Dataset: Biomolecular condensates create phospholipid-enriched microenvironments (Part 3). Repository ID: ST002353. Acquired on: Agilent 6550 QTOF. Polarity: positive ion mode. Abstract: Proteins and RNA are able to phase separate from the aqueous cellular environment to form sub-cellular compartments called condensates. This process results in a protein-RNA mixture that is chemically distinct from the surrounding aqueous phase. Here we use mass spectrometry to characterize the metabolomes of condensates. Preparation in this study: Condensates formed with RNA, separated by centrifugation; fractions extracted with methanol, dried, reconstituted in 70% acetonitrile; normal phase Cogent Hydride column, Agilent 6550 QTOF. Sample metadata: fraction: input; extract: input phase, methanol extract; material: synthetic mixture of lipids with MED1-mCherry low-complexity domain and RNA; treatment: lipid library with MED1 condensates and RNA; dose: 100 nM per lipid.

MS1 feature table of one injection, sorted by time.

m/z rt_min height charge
215.157 26.00 1.1e4 -
253.240 26.00 1.0e4 -
205.115 26.00 9.3e3 -
217.153 26.00 9.2e3 -
278.257 26.00 8.9e3 -
101.055 26.00 7.6e3 -
153.050 26.00 7.5e3 -
300.160 26.00 7.4e3 -
243.189 26.00 7.0e3 -
187.129 26.00 6.9e3 -
675.464 26.00 6.0e3 -
204.108 26.01 3.4e4 -
213.143 26.01 2.4e4 -
239.122 26.01 2.4e4 -
171.096 26.01 1.8e4 -
245.183 26.01 1.6e4 -
261.216 26.01 1.3e4 -
102.086 26.01 1.0e4 -
169.116 26.01 8.6e3 -
250.183 26.01 8.4e3 -
348.181 26.01 7.3e3 -
305.264 26.01 7.2e3 -
317.078 26.01 7.1e3 -
265.247 26.03 3.4e4 1
333.162 26.03 2.9e4 -
342.222 26.03 2.8e4 -
205.081 26.03 2.4e4 -
213.179 26.03 2.0e4 -
233.185 26.03 1.5e4 -
281.169 26.03 1.4e4 -
253.172 26.03 1.4e4 -
340.209 26.03 1.4e4 -
240.161 26.03 1.3e4 -
109.060 26.03 1.3e4 -
199.091 26.03 9.5e3 -
327.073 26.03 8.9e3 -
298.198 26.03 8.3e3 -
195.169 26.06 1.5e4 -
143.101 26.06 9.4e3 -
285.130 26.06 7.4e3 -
167.137 26.06 7.2e3 -
285.213 26.06 6.9e3 -
239.193 26.08 1.4e4 -
211.163 26.08 1.2e4 -
261.179 26.08 1.1e4 -
313.141 26.08 1.1e4 -
229.174 26.08 9.5e3 -
133.045 26.09 1.1e4 -
239.227 26.09 9.9e3 -
268.157 26.09 9.8e3 -
210.151 26.09 9.5e3 -
99.076 26.09 8.4e3 -
159.098 26.09 8.4e3 -
238.219 26.11 4.6e4 -
347.177 26.11 3.2e4 -
331.094 26.11 3.0e4 -
199.164 26.11 1.9e4 -
155.101 26.11 1.8e4 -
123.039 26.11 1.7e4 -
181.117 26.11 1.4e4 -
119.082 26.11 8.6e3 -
97.060 26.11 8.5e3 -
183.133 26.11 8.0e3 -
229.150 26.11 7.7e3 -
263.231 26.13 4.6e4 -
279.263 26.13 1.7e4 -
247.200 26.13 1.5e4 -
275.231 26.13 1.2e4 -
173.086 26.13 1.1e4 -
297.274 26.13 7.8e3 -
209.148 26.16 5.1e4 -
181.044 26.16 2.5e4 -
195.132 26.16 2.0e4 -
249.141 26.16 1.2e4 -
267.225 26.16 1.1e4 -
197.112 26.16 1.1e4 -
232.149 26.16 1.1e4 -
190.102 26.16 9.3e3 -
449.286 26.16 9.3e3 -
250.220 26.16 8.4e3 -
256.258 26.16 8.0e3 -
267.262 26.16 7.7e3 -
115.034 26.19 4.6e4 -
224.123 26.19 3.3e4 -
219.168 26.19 3.3e4 -
227.154 26.19 2.9e4 -
285.165 26.19 2.9e4 -
261.236 26.19 1.8e4 -
289.242 26.19 1.7e4 -
242.170 26.19 1.4e4 -
253.210 26.19 1.4e4 -
227.123 26.19 1.4e4 -
265.208 26.19 1.3e4 -
167.101 26.19 1.2e4 -
181.153 26.19 1.2e4 -
275.250 26.19 1.2e4 -
264.237 26.19 1.1e4 -
191.137 26.19 1.0e4 -
324.217 26.19 1.0e4 -
170.084 26.19 9.9e3 -
243.166 26.19 9.7e3 -
231.168 26.19 8.7e3 -
643.166 26.19 8.5e3 -
233.110 26.19 8.0e3 -
249.179 26.21 3.9e4 -
227.195 26.21 2.6e4 -
291.260 26.21 2.4e4 -
341.192 26.21 2.3e4 -
205.153 26.21 2.3e4 -
259.194 26.21 1.9e4 -
175.106 26.21 1.8e4 -
247.220 26.21 1.6e4 -
185.148 26.21 1.4e4 -
279.224 26.21 1.2e4 -
185.112 26.21 9.4e3 -
280.191 26.21 8.9e3 -
123.075 26.23 1.3e4 -
163.105 26.23 1.1e4 -
121.045 26.23 1.1e4 -
121.058 26.23 9.8e3 -
303.263 26.23 9.5e3 -
167.066 26.23 8.8e3 -
328.207 26.26 3.1e4 -
247.163 26.26 1.2e4 -
255.188 26.26 1.0e4 -
278.257 26.26 9.9e3 -
241.140 26.26 9.7e3 -
338.234 26.28 3.9e4 -
342.228 26.28 2.6e4 -
269.248 26.28 2.0e4 -
336.239 26.28 1.9e4 -
239.199 26.28 1.5e4 -
256.191 26.28 1.3e4 -
229.089 26.28 1.3e4 -
275.257 26.28 1.2e4 -
296.218 26.29 3.7e4 -
265.254 26.29 3.3e4 -
199.170 26.29 1.8e4 -
323.242 26.29 1.0e4 -
241.180 26.29 9.0e3 -
303.270 26.29 8.7e3 -
269.242 26.31 2.0e4 -
250.107 26.31 1.0e4 -
267.160 26.33 4.3e4 -
138.092 26.33 2.6e4 -
201.113 26.33 1.6e4 -
353.237 26.33 1.1e4 -
229.180 26.33 1.1e4 -
199.097 26.33 1.0e4 -
270.144 26.33 9.0e3 -
238.226 26.34 4.3e4 -
215.129 26.34 4.0e4 -
220.143 26.34 2.6e4 -
239.128 26.34 2.4e4 -
210.194 26.34 2.3e4 -
179.072 26.34 1.8e4 -
210.122 26.34 1.6e4 -
201.088 26.34 1.4e4 -
198.158 26.34 1.2e4 -
270.176 26.34 1.2e4 -
211.170 26.34 1.2e4 -
386.256 26.34 9.9e3 -
122.097 26.34 9.8e3 -
215.164 26.34 9.6e3 -
137.097 26.34 8.9e3 -
280.197 26.34 8.1e3 -
149.054 26.36 4.6e4 -
141.086 26.36 3.9e4 -
160.055 26.36 3.9e4 -
261.103 26.36 3.1e4 -
220.136 26.36 2.7e4 -
282.274 26.36 2.4e4 -
420.327 26.36 2.3e4 -
183.096 26.36 2.2e4 -
306.125 26.36 2.1e4 -
95.080 26.36 1.9e4 -
287.230 26.36 1.8e4 -
207.169 26.36 1.8e4 -
210.115 26.36 1.5e4 -
358.218 26.36 1.5e4 -
292.193 26.36 1.4e4 -
211.126 26.36 1.3e4 -
228.227 26.36 1.2e4 -
281.243 26.36 1.1e4 -
211.199 26.36 1.0e4 -
233.148 26.36 1.0e4 -
241.173 26.36 9.7e3 -
181.080 26.36 8.9e3 -
153.050 26.36 7.5e3 -
269.134 26.38 5.2e4 -
255.118 26.38 5.2e4 -
165.049 26.38 5.1e4 -
267.153 26.38 4.4e4 -
269.169 26.38 3.9e4 -
155.065 26.38 3.4e4 -
177.083 26.38 3.4e4 -
344.109 26.38 2.7e4 -
323.180 26.38 2.5e4 -
197.076 26.38 2.4e4 -
210.188 26.38 2.4e4 -
211.092 26.38 1.8e4 -
214.085 26.38 1.8e4 -
259.197 26.38 1.7e4 -
187.067 26.38 1.5e4 -
254.142 26.38 1.3e4 -
217.116 26.38 1.3e4 -
177.122 26.38 1.2e4 -
268.222 26.38 1.1e4 -
274.199 26.38 8.3e3 -
165.092 26.39 5.4e4 -
328.213 26.39 3.1e4 -
267.195 26.39 2.0e4 -
214.091 26.39 1.8e4 -
283.267 26.39 1.5e4 -
253.178 26.39 1.3e4 -
179.107 26.39 1.3e4 -
232.156 26.39 1.1e4 -
250.113 26.39 1.1e4 -
205.120 26.39 8.6e3 -
174.071 26.41 3.5e4 -
107.044 26.41 3.3e4 -
223.118 26.41 1.7e4 -
213.107 26.41 1.6e4 -
109.096 26.41 1.6e4 -
132.060 26.41 1.6e4 -
236.092 26.41 1.5e4 -
201.082 26.41 1.5e4 -
256.185 26.41 1.4e4 -
229.082 26.41 1.3e4 -
115.040 26.43 5.0e4 -
163.040 26.43 3.5e4 -
303.201 26.43 2.1e4 -
207.175 26.43 1.8e4 -
223.098 26.43 1.1e4 -
250.189 26.43 8.6e3 -
224.129 26.44 3.3e4 -
191.107 26.44 2.1e4 -
261.242 26.44 1.7e4 -
247.227 26.44 1.5e4 -
217.122 26.44 1.2e4 -
274.204 26.44 8.8e3 -
930.192 26.44 8.0e3 -
267.118 26.46 4.1e4 -
179.101 26.46 1.4e4 -
275.231 26.46 1.3e4 -
229.174 26.46 1.0e4 -
207.133 26.46 1.0e4 -
165.056 26.49 5.1e4 -
261.109 26.49 3.3e4 -
137.060 26.49 3.0e4 -
341.198 26.49 2.3e4 -
255.233 26.49 2.2e4 -
121.064 26.49 1.0e4 -
170.090 26.49 9.3e3 -
159.103 26.49 8.7e3 -
263.237 26.51 4.8e4 -
249.186 26.51 4.1e4 -
327.208 26.51 3.4e4 -
331.101 26.51 2.9e4 -
344.116 26.51 2.6e4 -
187.097 26.51 2.4e4 -
255.159 26.51 2.3e4 -
213.186 26.51 2.1e4 -
171.102 26.51 1.8e4 -
127.076 26.51 1.8e4 -
175.112 26.51 1.7e4 -
314.097 26.51 1.6e4 -
273.221 26.51 1.5e4 -
233.191 26.51 1.4e4 -
185.154 26.51 1.4e4 -
254.148 26.51 1.3e4 -
281.249 26.51 1.1e4 -
241.146 26.51 1.0e4 -
211.206 26.51 9.2e3 -
233.116 26.51 9.2e3 -
210.157 26.51 8.9e3 -
204.115 26.52 3.4e4 -
313.194 26.52 2.9e4 -
205.160 26.52 2.3e4 -
306.131 26.52 2.3e4 -
123.045 26.52 1.6e4 -
211.133 26.52 1.3e4 -
268.229 26.52 1.2e4 -
179.144 26.52 1.2e4 -
313.147 26.52 1.2e4 -
278.265 26.52 1.0e4 -
268.163 26.52 8.7e3 -
181.051 26.54 2.6e4 -
183.102 26.54 2.3e4 -
259.198 26.54 1.8e4 -
340.216 26.54 1.4e4 -
283.266 26.54 1.4e4 -
251.129 26.54 1.3e4 -
228.233 26.54 1.1e4 -
303.269 26.54 9.2e3 -
209.154 26.56 5.2e4 -
333.168 26.56 2.7e4 -
227.201 26.56 2.7e4 -
205.087 26.56 2.4e4 -
420.332 26.56 2.1e4 -
211.099 26.56 1.8e4 -
287.237 26.56 1.6e4 -
280.164 26.56 1.6e4 -
181.123 26.56 1.4e4 -
245.190 26.56 1.4e4 -
253.216 26.56 1.3e4 -
167.107 26.56 1.3e4 -
122.097 26.56 1.1e4 -
263.231 26.59 4.6e4 -
346.005 26.59 4.4e4 -
279.186 26.59 4.4e4 -
177.083 26.59 3.8e4 -
141.086 26.59 3.6e4 -
261.103 26.59 3.2e4 -
219.168 26.59 3.2e4 -
322.232 26.59 3.1e4 -
46.060 26.59 2.6e4 -
342.222 26.59 2.5e4 -
203.134 26.59 2.3e4 -
344.109 26.59 2.3e4 -
213.143 26.59 2.3e4 -
191.100 26.59 2.2e4 -
315.147 26.59 2.0e4 -
267.189 26.59 1.9e4 -
153.085 26.59 1.9e4 -
179.065 26.59 1.7e4 -
187.066 26.59 1.7e4 -
195.132 26.59 1.7e4 -
279.263 26.59 1.5e4 -
371.254 26.59 1.4e4 -
195.169 26.59 1.3e4 -
217.116 26.59 1.3e4 -
292.193 26.59 1.3e4 -
254.141 26.59 1.2e4 -
353.231 26.59 1.1e4 -
271.199 26.59 1.0e4 -
255.189 26.59 1.0e4 -
99.039 26.59 9.9e3 -
250.108 26.59 9.4e3 -
111.075 26.59 8.9e3 -
107.050 26.61 3.7e4 -
316.084 26.61 3.5e4 -
163.076 26.61 2.4e4 -
111.081 26.61 1.1e4 -
247.169 26.61 1.0e4 -
121.051 26.61 9.6e3 -
207.139 26.61 9.1e3 -
177.089 26.62 3.8e4 -
162.100 26.62 3.4e4 -
323.186 26.62 2.5e4 -
236.098 26.62 1.7e4 -
229.180 26.62 1.1e4 -
190.108 26.62 1.0e4 -
187.091 26.64 2.2e4 -
255.226 26.64 2.2e4 -
109.096 26.64 1.6e4 -
314.091 26.64 1.5e4 -
258.171 26.64 1.4e4 -
253.172 26.64 1.3e4 -
177.122 26.64 1.3e4 -
247.088 26.64 1.2e4 -
268.222 26.64 1.1e4 -
267.225 26.64 1.0e4 -
203.141 26.66 2.5e4 -
133.051 26.66 1.2e4 -
99.045 26.66 1.1e4 -
269.209 26.66 1.1e4 -
109.102 26.67 1.6e4 -
102.092 26.67 1.2e4 -
279.230 26.67 1.2e4 -
249.216 26.69 3.6e4 -
323.129 26.69 3.1e4 -
285.164 26.69 2.8e4 -
331.095 26.69 2.7e4 -
333.162 26.69 2.6e4 -
163.070 26.69 2.3e4 -
289.243 26.69 1.7e4 -
247.200 26.69 1.5e4 -
233.185 26.69 1.4e4 -
242.170 26.69 1.2e4 -
386.249 26.69 1.1e4 -
121.045 26.69 1.0e4 -
327.074 26.69 8.9e3 -
149.060 26.71 4.5e4 -
223.126 26.71 1.6e4 -
265.215 26.71 1.4e4 -
282.245 26.71 1.4e4 -
249.147 26.71 1.3e4 -
177.057 26.71 1.2e4 -
264.244 26.71 1.1e4 -
255.118 26.72 5.1e4 -
160.055 26.72 4.2e4 -
163.034 26.72 3.4e4 -
107.044 26.72 3.2e4 -
155.065 26.72 3.2e4 -
224.123 26.72 3.1e4 -
227.154 26.72 2.9e4 -
313.188 26.72 2.8e4 -
347.178 26.72 2.7e4 -
220.136 26.72 2.5e4 -
